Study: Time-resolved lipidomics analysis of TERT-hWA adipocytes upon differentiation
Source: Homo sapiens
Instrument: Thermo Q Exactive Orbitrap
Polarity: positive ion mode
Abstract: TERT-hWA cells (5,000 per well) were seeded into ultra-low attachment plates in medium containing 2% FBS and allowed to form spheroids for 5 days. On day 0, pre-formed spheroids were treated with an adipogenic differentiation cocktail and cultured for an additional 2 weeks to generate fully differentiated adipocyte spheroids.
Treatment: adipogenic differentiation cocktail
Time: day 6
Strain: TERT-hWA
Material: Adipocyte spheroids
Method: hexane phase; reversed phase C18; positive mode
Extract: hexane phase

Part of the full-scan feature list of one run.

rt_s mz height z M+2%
1950 466.8757 1.6e5 - -
1950 534.8635 1.4e5 - -
1950 670.8383 6.8e4 - -
1952 262.0507 1.9e5 - -
1952 302.1966 1.8e5 - -
1952 559.5184 1.5e5 - -
1952 281.1734 1.4e5 - -
1952 616.8164 8.7e4 - -
1952 362.7595 7.1e4 - -
1952 738.8263 6.1e4 - -
1955 490.8701 2.6e5 - -
1955 311.9295 2.4e5 - -
1955 583.8799 2.3e5 - -
1955 365.1058 2.3e5 - -
1955 558.8578 2.2e5 - -
1955 651.8677 1.9e5 - -
1955 277.9105 1.8e5 - -
1955 269.2099 1.4e5 - -
1955 286.9076 1.1e5 - -
1955 332.3315 7.3e4 - -
1955 256.0795 6.2e4 - -
1955 432.2815 6.0e4 - -
1957 703.3658 2.7e5 - -
1957 669.3721 2.6e5 - -
1957 867.8186 2.6e5 - -
1957 731.8436 2.6e5 - -
1957 612.8795 2.4e5 - -
1957 270.9780 2.3e5 - -
1957 697.8503 2.3e5 - -
1957 901.8121 2.3e5 - -
1957 257.1362 2.3e5 - -
1957 799.8311 2.3e5 - -
1957 359.2408 2.2e5 - -
1957 626.8453 2.0e5 - -
1957 964.7853 1.9e5 - -
1957 315.1782 1.8e5 - -
1957 680.8671 1.8e5 - -
1957 445.2886 1.8e5 - -
1957 423.2755 1.7e5 - -
1957 457.2779 1.7e5 - -
1957 719.8546 1.7e5 - -
1957 694.8332 1.6e5 - -
1957 787.8418 1.5e5 - -
1957 762.8206 1.5e5 - -
1957 443.3345 1.5e5 - -
1957 413.8853 1.5e5 - -
1957 748.8544 1.4e5 - -
1957 935.8057 1.4e5 - -
1957 261.1102 1.4e5 - -
1957 474.9405 1.3e5 - -
1957 855.8280 1.3e5 - -
1957 481.8731 1.3e5 - -
1957 1003.7930 1.3e5 - -
1957 301.1623 1.3e5 - -
1957 331.2104 1.2e5 - -
1957 379.2500 1.2e5 - -
1957 816.8424 1.2e5 - -
1957 399.3087 1.2e5 - -
1957 345.8979 1.2e5 - -
1957 830.8080 1.2e5 - -
1957 313.2356 1.1e5 - -
1957 261.1312 1.0e5 - -
1957 629.8643 1.0e5 - -
1957 271.1528 1.0e5 - -
1957 488.9563 1.0e5 - -
1957 406.9529 9.8e4 - -
1957 556.9439 9.7e4 - -
1957 884.8302 9.3e4 - -
1957 355.2819 8.5e4 - -
1957 304.3002 8.5e4 - -
1957 542.9286 8.4e4 - -
1957 725.8594 8.2e4 - -
1957 1168.7471 8.0e4 - -
1957 271.1897 7.6e4 - -
1957 898.7972 7.4e4 - -
1957 368.4255 7.3e4 - -
1957 966.7831 7.1e4 - -
1957 334.2226 7.0e4 - -
1957 589.8536 6.9e4 - -
1957 413.3238 6.9e4 - -
1957 549.8608 6.4e4 - -
1957 317.1939 6.2e4 - -
1957 269.0746 6.1e4 - -
1957 287.1470 5.3e4 - -
1960 351.0997 2.4e5 - -
1960 786.8260 2.3e5 - -
1960 572.8465 2.3e5 - -
1960 778.8386 2.3e5 2 -
1960 744.8451 2.2e5 - -
1960 880.8201 2.2e5 - -
1960 846.8260 2.1e5 2 -
1960 710.8510 2.0e5 2 -
1960 812.8324 2.0e5 - -
1960 640.8344 2.0e5 - -
1960 914.8142 1.9e5 - -
1960 854.8133 1.9e5 - -
1960 317.1153 1.8e5 - -
1960 922.8016 1.8e5 1 -
1960 676.8576 1.7e5 2 -
1960 776.8067 1.5e5 - -
1960 948.8077 1.5e5 2 -
1960 969.7996 1.5e5 - -
1960 841.8157 1.4e5 - -
1960 255.9782 1.4e5 - -
1960 875.8095 1.3e5 1 -
1960 807.8223 1.3e5 - -
1960 982.8017 1.3e5 - -
1960 990.7890 1.2e5 1 -
1960 844.7943 1.2e5 - -
1960 1016.7956 1.1e5 2 -
1960 739.8355 1.1e5 - -
1960 1011.7828 1.0e5 - -
1960 909.8016 1.0e5 - -
1960 915.3186 9.8e4 - -
1960 1118.7773 8.9e4 - -
1960 264.9285 8.4e4 - -
1960 1050.7912 7.6e4 - -
1960 332.9159 6.1e4 - -
1963 773.8285 1.1e5 - -
1963 358.2510 1.0e5 - -
1963 415.2423 5.4e4 - -
1963 399.1787 4.4e4 - -
1965 271.0333 2.2e5 - -
1965 283.2133 7.3e4 - -
1965 269.1976 7.3e4 - -
1965 437.2550 5.9e4 - -
1965 503.2946 4.5e4 - -
1965 883.7976 4.2e4 - -
1965 459.2685 4.1e4 - -
1965 485.3597 4.0e4 - -
1965 285.0490 3.5e4 - -
1965 592.3186 2.6e4 - -
1968 252.1602 3.6e4 - -
1968 314.0981 3.6e4 - -
1968 373.9637 1.7e4 - -
1971 355.0123 6.7e4 - -
1971 646.8335 6.0e4 - -
1971 782.8088 4.8e4 - -
1971 850.7968 3.9e4 - -
1971 357.0090 3.7e4 - -
1971 512.8537 3.1e4 - -
1971 359.0078 2.9e4 - -
1971 918.7845 2.8e4 - -
1971 986.7713 2.6e4 - -
1971 716.8151 1.9e4 - -
1971 376.9942 1.9e4 - -
1971 860.7692 1.3e4 - -
1973 442.8708 1.1e5 - -
1973 306.8954 1.0e5 - -
1973 510.8586 8.5e4 - -
1973 374.8830 8.1e4 - -
1973 578.8460 7.6e4 - -
1973 714.8211 4.9e4 - -
1973 444.8661 4.0e4 - -
1973 308.8909 4.0e4 - -
1973 376.8784 3.1e4 - -
1973 832.8225 2.2e4 - -
1973 648.8285 2.1e4 - -
1973 410.9172 2.0e4 - -
1973 383.3318 2.0e4 - -
1973 780.8090 1.7e4 - -
1973 458.8452 1.2e4 - -
1976 764.8346 3.0e4 - -
1976 520.8336 2.5e4 - -
1976 303.8980 2.1e4 - -
1976 644.8338 2.0e4 - -
1976 712.8212 2.0e4 - -
1976 822.8006 1.7e4 - -
1976 698.7931 1.6e4 - -
1976 968.7989 1.6e4 - -
1976 507.8616 1.5e4 - -
1976 371.8858 1.5e4 - -
1976 652.7905 1.4e4 - -
1976 720.7780 1.3e4 - -
1976 266.1018 1.2e4 - -
1976 354.0129 1.1e4 - -
1976 766.7800 1.0e4 - -
1979 272.9452 1.4e5 1 17
1979 696.8475 3.3e4 - -
1979 576.8463 2.8e4 - -
1979 277.1766 2.8e4 - -
1979 380.8398 2.4e4 - -
1979 588.8210 2.4e4 - -
1979 439.8737 2.1e4 - -
1979 754.8141 2.0e4 - -
1979 890.7880 1.8e4 - -
1979 494.8321 1.8e4 - -
1979 342.9297 1.8e4 - -
1979 584.8031 1.7e4 - -
1979 562.8207 1.6e4 - -
1979 630.8068 1.6e4 - -
1979 437.8758 1.0e4 - -
1979 834.7651 9.8e3 - -
1979 328.2342 9.3e3 - -
1982 560.8732 6.6e4 - -
1982 628.8604 4.8e4 - -
1982 550.8528 3.5e4 - -
1982 618.8401 3.3e4 - -
1982 508.8589 3.1e4 - -
1982 384.8578 2.8e4 - -
